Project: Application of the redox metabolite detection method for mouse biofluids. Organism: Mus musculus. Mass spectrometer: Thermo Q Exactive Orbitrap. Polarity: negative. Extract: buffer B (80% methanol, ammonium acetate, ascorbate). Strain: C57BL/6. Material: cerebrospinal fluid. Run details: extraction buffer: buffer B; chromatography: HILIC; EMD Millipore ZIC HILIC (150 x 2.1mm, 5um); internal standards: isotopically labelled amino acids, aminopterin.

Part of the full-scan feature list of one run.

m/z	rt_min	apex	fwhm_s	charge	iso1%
168.961	18.46	3.1e4	63	-	-
298.047	18.46	2.9e4	7	-	-
93.019	18.46	2.7e4	9	-	-
131.072	18.46	2.3e4	69	-	-
109.030	18.46	1.9e4	11	-	-
306.986	18.51	1.1e5	3	-	-
257.982	18.51	7.5e4	3	-	-
154.088	18.51	2.4e4	66	-	-
223.134	18.51	2.1e4	5	-	-
184.962	18.51	2.1e4	81	-	-
96.978	18.53	6.0e4	27	-	-
128.997	18.53	3.7e4	106	-	-
252.944	18.53	2.3e4	9	-	-
117.056	18.53	2.1e4	21	-	-
234.158	18.53	1.9e4	12	-	-
162.961	18.56	1.4e5	38	-	-
254.919	18.56	1.3e5	186	-	-
122.033	18.56	2.6e4	63	-	-
153.092	18.56	2.3e4	36	-	-
96.985	18.56	2.1e4	8	-	-
294.180	18.58	3.5e4	7	-	-
207.139	18.58	1.9e4	29	-	-
343.968	18.58	1.9e4	5	-	-
306.986	18.60	1.2e5	5	-	-
416.948	18.60	6.7e4	4	-	-
257.982	18.61	7.8e4	3	-	-
178.096	18.61	3.1e4	71	-	-
188.955	18.61	1.9e4	42	-	-
123.009	18.61	1.9e4	36	-	-
93.019	18.63	2.3e4	8	-	-
105.936	18.63	2.1e4	17	-	-
272.883	18.63	2.1e4	6	-	-
221.182	18.66	2.2e4	9	-	-
125.097	18.66	2.1e4	8	-	-
179.057	18.68	2.9e4	50	-	-
234.933	18.68	2.0e4	6	-	-
259.985	18.71	4.8e4	4	-	-
364.992	18.71	4.0e4	5	-	-
426.938	18.71	2.4e4	5	-	-
196.936	18.73	2.2e4	27	-	-
